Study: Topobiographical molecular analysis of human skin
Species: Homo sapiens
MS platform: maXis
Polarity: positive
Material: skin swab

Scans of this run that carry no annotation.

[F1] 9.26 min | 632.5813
m/z  relative abundance (%)
632.582  45
630.473  10
629.425  10
615.561  19
433.341  23
429.364  13
427.357  11
412.359  12
411.361  16
395.363  11
341.266  29
284.267  16
283.262  100
107.085  10

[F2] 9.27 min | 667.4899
m/z  relative abundance (%)
667.490  89
665.513  65
665.013  78
664.509  100
664.347  9
663.552  7
656.500  19
365.140  8
301.215  7
298.742  7
269.715  11
173.152  16
117.089  12
115.109  6

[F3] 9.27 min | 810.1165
m/z  relative abundance (%)
810.116  80
808.042  6
807.599  10
365.136  19
285.265  8
284.263  22
283.260  100
233.173  17
231.197  9
183.204  8
175.132  9
173.152  18
117.090  6
115.113  8

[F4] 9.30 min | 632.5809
m/z  relative abundance (%)
632.575  39
613.488  11
595.451  8
470.351  10
469.367  12
434.350  12
433.358  21
425.353  10
377.328  10
357.227  9
341.272  8
284.264  24
283.261  100
227.125  9

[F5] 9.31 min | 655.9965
m/z  relative abundance (%)
655.996  100
653.510  46
402.231  29
401.227  93
380.246  27
361.230  38
338.104  42
337.099  27
309.276  29
289.236  26
269.715  42
241.202  23
231.193  43
173.150  51

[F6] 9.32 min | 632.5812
m/z  relative abundance (%)
632.576  46
630.526  10
629.843  6
616.550  6
615.554  6
595.459  10
433.346  6
415.327  6
411.362  5
284.266  38
283.262  100
249.231  7
227.123  5
141.111  5

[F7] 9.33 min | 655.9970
m/z  relative abundance (%)
655.996  100
653.505  37
652.522  30
401.228  45
338.112  26
309.275  70
307.261  27
301.217  23
298.737  21
269.719  39
233.172  33
232.195  22
231.193  21
173.151  42

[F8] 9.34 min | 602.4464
m/z  relative abundance (%)
602.444  100
600.482  16
588.527  31
413.365  13
412.368  37
411.361  37
397.352  12
317.171  45
289.180  9
227.138  12
220.075  9
194.018  8
175.111  14
161.061  9

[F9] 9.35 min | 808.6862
m/z  relative abundance (%)
808.682  100
801.611  20
365.136  15
327.755  16
299.240  25
289.238  28
284.267  20
283.261  94
269.715  24
233.171  17
231.193  29
214.159  22
173.152  42
115.110  27

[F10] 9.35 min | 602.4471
m/z  relative abundance (%)
602.446  16
599.426  4
413.368  10
412.366  54
411.361  100
393.348  4
365.137  4
318.166  4
317.173  10
232.200  3
157.098  5
135.117  6
119.083  4
107.084  5

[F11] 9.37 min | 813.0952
m/z  relative abundance (%)
813.091  78
811.119  40
810.688  13
810.616  79
810.117  99
809.679  35
809.613  100
284.264  17
283.262  18
233.167  9
231.192  11
173.153  31
117.090  17
115.109  15

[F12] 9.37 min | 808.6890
m/z  relative abundance (%)
808.685  100
347.275  13
298.737  11
289.236  12
284.265  19
283.262  84
272.197  12
269.716  24
262.198  9
233.176  18
232.188  11
231.194  29
173.152  41
115.110  19

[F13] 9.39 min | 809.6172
m/z  relative abundance (%)
809.616  100
802.107  6
365.135  20
289.239  5
285.271  6
284.264  24
283.261  92
271.269  5
233.175  7
231.195  9
177.111  6
173.153  32
117.088  17
115.111  10

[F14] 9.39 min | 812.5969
m/z  relative abundance (%)
812.596  95
810.616  70
810.117  92
809.686  26
809.614  100
808.680  19
366.138  14
365.134  44
284.266  19
283.260  47
231.194  19
173.152  26
117.090  12
115.110  14

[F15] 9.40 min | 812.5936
m/z  relative abundance (%)
812.592  78
810.618  87
810.114  85
809.682  21
809.612  100
808.680  15
366.139  23
365.134  89
284.263  22
283.261  54
231.193  8
173.152  24
117.090  10
115.111  16

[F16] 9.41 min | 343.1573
m/z  relative abundance (%)
327.184  8
309.170  7
307.219  10
228.095  9
224.110  8
209.159  9
188.980  9
164.074  22
163.075  100
162.029  7
154.069  8
128.956  8
105.032  51
95.048  8

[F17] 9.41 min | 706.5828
m/z  relative abundance (%)
706.578  10
704.631  4
703.626  8
703.508  5
703.477  4
702.624  4
689.561  5
366.135  23
365.135  100
323.293  6
310.280  9
309.274  7
261.108  5
233.171  4

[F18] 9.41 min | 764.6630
m/z  relative abundance (%)
764.658  100
762.598  6
756.039  6
446.285  8
415.817  5
367.206  7
323.294  5
309.271  6
284.263  13
283.261  59
283.180  6
186.124  6
167.138  5
123.079  6

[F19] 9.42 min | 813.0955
m/z  relative abundance (%)
813.094  70
811.120  32
810.619  66
810.114  99
809.691  25
809.615  100
366.137  18
365.135  25
284.267  18
283.264  31
175.130  12
173.151  36
117.089  15
115.111  24

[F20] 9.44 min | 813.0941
m/z  relative abundance (%)
813.095  63
811.121  24
810.617  91
810.114  100
809.691  18
809.613  83
285.265  8
284.267  28
283.261  23
231.194  11
174.159  12
173.153  28
117.091  8
115.109  28

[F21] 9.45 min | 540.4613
m/z  relative abundance (%)
522.492  5
337.095  6
243.176  4
213.148  6
212.133  27
211.132  100
194.124  5
193.122  20
175.108  6
134.107  7
133.099  8
121.098  4
99.048  4
97.070  5

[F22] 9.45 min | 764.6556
m/z  relative abundance (%)
764.658  66
762.628  7
747.641  9
463.302  8
307.260  9
284.264  22
283.260  100
227.162  9
157.117  7
137.130  6
129.053  6
117.087  8
111.084  9
103.050  7

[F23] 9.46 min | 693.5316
m/z  relative abundance (%)
693.529  100
691.886  10
691.573  13
691.508  19
690.585  11
689.503  10
365.135  13
309.274  11
283.260  14
255.234  13
231.194  9
177.087  11
173.151  22
145.100  10

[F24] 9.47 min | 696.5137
m/z  relative abundance (%)
696.511  89
694.532  52
694.035  100
693.849  18
693.531  91
685.524  18
685.014  26
377.234  17
309.275  15
283.263  19
232.206  14
231.194  25
117.089  22
115.109  14

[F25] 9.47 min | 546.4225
m/z  relative abundance (%)
546.417  96
527.385  27
512.862  27
343.232  27
301.210  31
243.173  28
233.114  100
199.082  32
193.121  25
187.104  26
151.110  28
143.083  27
107.080  27
97.100  30

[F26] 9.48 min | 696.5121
m/z  relative abundance (%)
696.513  75
694.532  46
694.032  58
693.526  100
687.492  9
686.006  10
685.514  10
685.023  9
378.234  7
299.242  7
283.258  10
233.167  8
173.153  22
115.112  10

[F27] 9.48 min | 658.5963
m/z  relative abundance (%)
658.593  52
656.497  8
655.541  9
641.574  8
622.483  8
621.518  9
621.467  9
311.289  9
310.280  16
309.278  100
307.265  9
283.265  15
255.232  14
133.084  10

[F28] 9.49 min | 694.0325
m/z  relative abundance (%)
694.031  100
692.519  5
691.499  4
688.005  5
686.021  8
685.522  13
685.017  9
327.763  5
299.240  6
283.257  4
255.232  7
231.193  5
173.151  22
115.111  11

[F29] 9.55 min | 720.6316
m/z  relative abundance (%)
720.633  95
718.617  12
717.592  13
717.519  14
686.486  12
683.583  15
309.278  24
307.262  23
285.280  13
284.267  45
283.262  100
272.194  12
215.139  11
177.087  17

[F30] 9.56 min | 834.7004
m/z  relative abundance (%)
834.704  100
832.698  9
832.628  11
365.140  10
355.213  10
311.291  22
310.281  32
309.277  81
292.159  9
272.194  9
169.066  9
151.151  9
126.028  9
123.078  10

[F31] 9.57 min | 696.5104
m/z  relative abundance (%)
696.511  94
694.533  46
694.033  100
693.531  94
686.517  4
686.024  6
685.520  9
685.017  9
369.256  5
233.174  5
231.194  5
173.152  15
117.091  6
115.110  9

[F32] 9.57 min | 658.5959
m/z  relative abundance (%)
658.592  62
656.499  8
641.569  14
625.514  8
459.367  20
365.129  9
313.153  8
310.282  29
309.280  100
308.268  10
281.249  9
233.172  10
173.153  8
107.085  8

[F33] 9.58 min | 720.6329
m/z  relative abundance (%)
720.633  100
718.598  13
718.549  21
718.497  14
717.500  11
684.576  11
683.590  10
381.250  11
381.108  11
310.278  10
308.262  10
307.264  22
284.268  25
283.259  98

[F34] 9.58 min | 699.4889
m/z  relative abundance (%)
699.488  30
697.508  26
697.010  70
696.510  100
696.009  78
687.992  4
687.509  4
429.277  4
310.281  5
309.276  21
231.196  6
173.151  10
117.091  6
115.111  8

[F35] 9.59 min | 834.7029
m/z  relative abundance (%)
834.702  89
832.597  11
831.582  8
554.439  5
553.366  5
537.422  6
365.132  7
310.279  20
309.275  100
299.329  5
270.730  6
193.124  5
151.120  5
121.103  5

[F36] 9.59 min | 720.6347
m/z  relative abundance (%)
720.636  100
718.870  8
718.609  11
718.533  12
717.539  9
717.496  8
689.520  8
377.190  8
309.276  12
307.253  17
284.268  15
283.262  91
177.085  9
145.100  9

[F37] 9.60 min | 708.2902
m/z  relative abundance (%)
705.530  4
704.516  2
367.144  5
366.138  24
365.135  100
310.287  2
309.277  9
177.091  2

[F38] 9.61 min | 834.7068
m/z  relative abundance (%)
834.701  100
832.680  8
832.631  6
832.592  6
831.601  4
545.356  4
397.366  4
365.138  7
323.240  4
310.282  14
309.277  57
244.172  4
223.123  4
135.121  7

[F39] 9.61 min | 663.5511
m/z  relative abundance (%)
663.552  100
661.504  13
661.474  27
660.608  18
660.505  11
347.253  12
347.225  12
346.218  11
310.280  26
298.724  13
243.176  17
201.130  12
185.133  11
140.081  11

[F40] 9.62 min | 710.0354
m/z  relative abundance (%)
710.033  6
707.578  14
367.142  6
366.136  25
365.134  100
337.103  2
310.282  5
309.278  8

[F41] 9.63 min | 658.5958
m/z  relative abundance (%)
658.598  65
656.552  14
655.005  15
642.555  14
641.570  17
460.364  12
459.366  23
411.353  10
377.225  15
310.281  34
309.278  100
247.204  10
209.110  10
97.105  10

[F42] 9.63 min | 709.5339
m/z  relative abundance (%)
709.536  10
707.579  12
706.584  2
706.507  2
706.453  2
389.271  2
367.143  6
366.137  32
365.134  100
310.280  6
309.277  14
133.082  2

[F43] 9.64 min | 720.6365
m/z  relative abundance (%)
720.634  100
718.617  17
683.577  8
415.343  8
381.259  7
309.281  12
307.262  21
284.261  20
283.261  82
270.216  8
269.710  9
233.175  8
191.096  9
173.150  8

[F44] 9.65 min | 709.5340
m/z  relative abundance (%)
709.533  8
707.573  6
367.143  6
366.138  28
365.135  100
310.278  6
309.278  20
133.089  2

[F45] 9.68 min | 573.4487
m/z  relative abundance (%)
573.446  100
570.488  11
527.974  10
365.134  17
338.103  14
337.106  12
310.279  9
283.264  10
251.118  9
224.182  10
221.233  10
195.126  10
186.124  9
91.051  9

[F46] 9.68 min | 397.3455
m/z  relative abundance (%)
397.343  100
395.370  14
255.214  7
201.113  8
199.147  10
186.184  8
177.088  11
156.184  7
149.134  8
143.080  8
133.084  7
123.939  7
117.069  7
112.052  8

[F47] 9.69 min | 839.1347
m/z  relative abundance (%)
839.138  100
837.628  56
836.703  62
835.706  70
835.549  26
834.700  42
310.276  68
309.277  62
231.193  33
227.197  34
173.151  46
118.095  26
117.090  26
115.111  30

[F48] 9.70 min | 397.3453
m/z  relative abundance (%)
397.344  100
395.365  9
377.318  3
289.284  3
267.156  3
267.078  3
253.192  3
196.125  3
178.089  5
177.089  4
159.114  5
147.119  5
133.085  3
121.098  3

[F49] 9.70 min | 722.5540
m/z  relative abundance (%)
722.551  89
720.631  58
719.639  7
719.570  7
714.534  9
714.034  10
365.135  11
337.103  7
307.262  9
284.265  34
283.262  100
231.198  12
173.151  21
115.108  6

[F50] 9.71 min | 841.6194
m/z  relative abundance (%)
841.612  100
839.883  13
839.642  100
839.583  19
839.136  98
838.632  82
663.621  12
662.609  30
231.196  13
228.198  13
227.198  12
174.156  15
173.152  22
115.110  38

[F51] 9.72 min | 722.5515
m/z  relative abundance (%)
722.553  100
720.633  38
714.036  4
381.109  7
308.259  4
307.259  4
284.265  12
283.262  47
233.174  4
231.192  4
175.129  4
173.153  10
117.088  8
115.110  6

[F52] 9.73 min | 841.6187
m/z  relative abundance (%)
841.614  100
839.641  57
839.135  81
838.637  78
838.089  9
830.618  10
680.614  9
269.720  11
227.197  24
213.105  9
189.051  8
173.152  24
117.088  11
115.112  21

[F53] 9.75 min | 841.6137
m/z  relative abundance (%)
841.614  68
839.639  72
839.138  100
838.632  77
837.589  7
485.337  7
291.212  8
289.238  9
231.191  10
227.201  10
174.156  8
173.152  14
115.111  13
115.073  9

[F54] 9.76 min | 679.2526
m/z  relative abundance (%)
677.605  7
677.535  4
677.476  4
676.609  10
367.141  4
366.136  25
365.135  100
339.110  4
338.105  9
337.103  56
284.264  4
283.261  13
269.722  4
173.151  4

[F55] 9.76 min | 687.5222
m/z  relative abundance (%)
687.519  75
685.512  11
684.580  7
684.539  16
401.218  7
377.229  9
353.309  7
323.294  7
311.287  7
310.284  27
309.277  100
307.268  8
283.260  16
255.231  8

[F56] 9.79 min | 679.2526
m/z  relative abundance (%)
677.611  13
677.492  6
676.606  13
676.502  4
379.247  6
366.137  28
365.134  100
361.238  8
338.111  12
337.104  65
297.168  4
284.267  5
283.262  20
173.154  4

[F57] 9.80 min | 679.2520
m/z  relative abundance (%)
677.614  7
676.609  7
379.246  6
367.138  5
366.137  14
365.134  100
362.232  3
361.234  7
338.103  10
337.103  55
297.166  3
284.264  3
283.260  16
280.260  2

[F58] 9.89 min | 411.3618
m/z  relative abundance (%)
411.361  100
324.869  5
276.296  5
251.045  8
240.856  4
226.950  6
177.090  15
175.111  7
161.092  6
143.083  6
123.049  4
119.085  7
105.033  11
97.066  5

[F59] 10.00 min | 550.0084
m/z  relative abundance (%)
550.010  8
540.491  9
540.004  5
539.499  12
539.002  16
538.500  96
536.991  5
528.482  6
527.986  12
527.492  26
526.993  100
526.496  5
133.970  6
115.957  14

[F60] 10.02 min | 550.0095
m/z  relative abundance (%)
550.003  9
540.004  12
539.502  15
539.000  32
538.499  88
537.508  12
536.996  9
529.498  10
528.000  8
527.493  21
526.994  100
519.008  9
508.972  10
115.957  16
